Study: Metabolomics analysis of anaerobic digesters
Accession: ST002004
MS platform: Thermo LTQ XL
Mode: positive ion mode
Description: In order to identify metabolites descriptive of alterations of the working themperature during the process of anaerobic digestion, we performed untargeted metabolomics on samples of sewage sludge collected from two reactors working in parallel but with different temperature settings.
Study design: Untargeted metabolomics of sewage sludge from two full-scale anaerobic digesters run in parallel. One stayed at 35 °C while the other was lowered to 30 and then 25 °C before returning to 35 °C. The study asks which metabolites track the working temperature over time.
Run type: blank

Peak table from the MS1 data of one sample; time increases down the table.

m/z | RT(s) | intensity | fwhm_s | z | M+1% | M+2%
192.141 | 568 | 8.2e4 | 13 | - | - | -
286.106 | 568 | 2.7e4 | 20 | - | - | -
218.943 | 568 | 1.7e4 | 22 | - | - | -
80.993 | 568 | 8.1e3 | 11 | - | - | -
60.044 | 569 | 3.7e5 | 4 | - | - | -
158.985 | 569 | 1.0e4 | 18 | - | - | -
503.334 | 569 | 9.2e3 | 12 | - | - | -
155.154 | 569 | 8.0e3 | 36 | - | - | -
285.973 | 569 | 7.1e3 | 6 | - | - | -
330.077 | 569 | 6.3e3 | 6 | - | - | -
56.049 | 569 | 5.8e3 | 11 | - | - | -
553.210 | 569 | 5.6e3 | 7 | - | - | -
81.044 | 570 | 1.0e4 | 24 | - | - | -
207.159 | 570 | 8.6e3 | 25 | - | - | -
163.968 | 570 | 6.6e3 | 8 | - | - | -
120.966 | 571 | 2.0e5 | 21 | - | - | -
286.122 | 571 | 2.2e4 | 17 | - | - | -
114.091 | 571 | 1.2e4 | 16 | - | - | -
200.018 | 571 | 8.0e3 | 14 | - | - | -
144.981 | 571 | 7.2e3 | 15 | - | - | -
546.399 | 571 | 6.9e3 | 8 | - | - | -
158.996 | 572 | 9.0e4 | 41 | - | - | -
96.921 | 572 | 1.8e4 | 20 | - | - | -
362.025 | 572 | 7.4e3 | 13 | - | - | -
325.072 | 573 | 5.2e4 | 11 | - | - | -
309.098 | 573 | 2.9e4 | 13 | - | - | -
105.042 | 573 | 1.8e4 | 17 | - | - | -
399.999 | 573 | 9.2e3 | 6 | - | - | -
269.099 | 573 | 8.9e3 | 7 | - | - | -
306.263 | 573 | 7.2e3 | 14 | - | - | -
260.044 | 573 | 2.2e4 | 5 | - | - | -
316.985 | 573 | 1.9e4 | 23 | - | - | -
324.061 | 573 | 1.2e4 | 20 | - | - | -
311.095 | 573 | 8.9e3 | 16 | - | - | -
286.091 | 573 | 6.5e3 | 11 | - | - | -
166.112 | 573 | 6.3e3 | 8 | - | - | -
60.044 | 574 | 3.4e5 | 6 | - | - | -
294.929 | 574 | 2.7e4 | 47 | - | - | -
345.170 | 574 | 1.6e4 | 37 | - | - | -
286.097 | 574 | 1.3e4 | 8 | - | - | -
611.354 | 574 | 7.8e3 | 5 | - | - | -
256.939 | 574 | 7.5e3 | 16 | - | - | -
114.102 | 574 | 5.3e3 | 10 | - | - | -
136.940 | 575 | 3.4e5 | 16 | 1 | 2 | 8
326.065 | 575 | 3.1e4 | 25 | - | - | -
164.118 | 575 | 1.2e4 | 16 | - | - | -
234.917 | 575 | 8.6e3 | 42 | - | - | -
376.932 | 575 | 7.9e3 | 9 | - | - | -
237.979 | 575 | 7.2e3 | 7 | - | - | -
65.019 | 575 | 7.1e3 | 11 | - | - | -
140.001 | 576 | 2.1e5 | 36 | - | - | -
286.107 | 576 | 3.4e4 | 21 | - | - | -
193.143 | 576 | 8.0e3 | 13 | - | - | -
146.099 | 576 | 7.8e3 | 7 | - | - | -
59.063 | 576 | 6.9e3 | 4 | - | - | -
198.185 | 577 | 1.7e4 | 13 | - | - | -
286.254 | 577 | 8.2e3 | 20 | - | - | -
158.987 | 577 | 5.0e3 | 7 | - | - | -
120.966 | 578 | 2.0e5 | 13 | - | - | -
201.026 | 578 | 4.0e4 | 73 | - | - | -
200.026 | 578 | 1.4e4 | 8 | - | - | -
305.156 | 578 | 9.3e3 | 8 | - | - | -
88.075 | 579 | 1.2e5 | 169 | - | - | -
114.892 | 579 | 1.2e4 | 66 | - | - | -
95.024 | 579 | 6.7e3 | 6 | - | - | -
60.044 | 580 | 3.8e5 | 17 | - | - | -
192.141 | 580 | 8.6e4 | 13 | - | - | -
199.180 | 580 | 8.6e3 | 60 | - | - | -
384.025 | 580 | 8.0e3 | 21 | - | - | -
524.305 | 580 | 7.6e3 | 18 | - | - | -
406.202 | 581 | 1.0e4 | 61 | - | - | -
288.121 | 581 | 9.3e3 | 8 | - | - | -
124.086 | 581 | 8.2e3 | 18 | - | - | -
360.958 | 581 | 7.4e3 | 8 | - | - | -
436.253 | 581 | 5.4e3 | 7 | - | - | -
268.096 | 581 | 3.0e4 | 8 | - | - | -
241.049 | 581 | 1.2e4 | 30 | - | - | -
219.017 | 582 | 8.0e4 | 126 | 1 | 8 | -
571.219 | 582 | 7.7e3 | 7 | - | - | -
284.084 | 582 | 6.9e3 | 11 | - | - | -
136.940 | 583 | 2.9e5 | 5 | - | - | -
164.106 | 583 | 3.5e4 | 19 | - | - | -
164.114 | 583 | 2.5e4 | 6 | - | - | -
182.031 | 583 | 8.7e3 | 13 | - | - | -
372.346 | 583 | 5.9e3 | 4 | - | - | -
480.279 | 584 | 1.0e4 | 50 | - | - | -
193.143 | 584 | 7.6e3 | 18 | - | - | -
118.086 | 585 | 2.0e5 | 21 | - | - | -
256.964 | 585 | 1.5e4 | 73 | - | - | -
83.060 | 585 | 1.3e4 | 22 | - | - | -
274.273 | 585 | 6.5e3 | 9 | - | - | -
81.987 | 587 | 4.9e4 | 44 | - | - | -
268.103 | 587 | 2.6e4 | 31 | - | - | -
399.998 | 587 | 9.0e3 | 14 | - | - | -
254.157 | 587 | 8.2e3 | 14 | - | - | -
289.113 | 589 | 1.9e4 | 6 | - | - | -
286.127 | 589 | 1.4e4 | 22 | - | - | -
79.991 | 589 | 8.3e3 | 7 | - | - | -
553.207 | 590 | 8.8e3 | 9 | - | - | -
186.995 | 590 | 8.6e3 | 6 | - | - | -
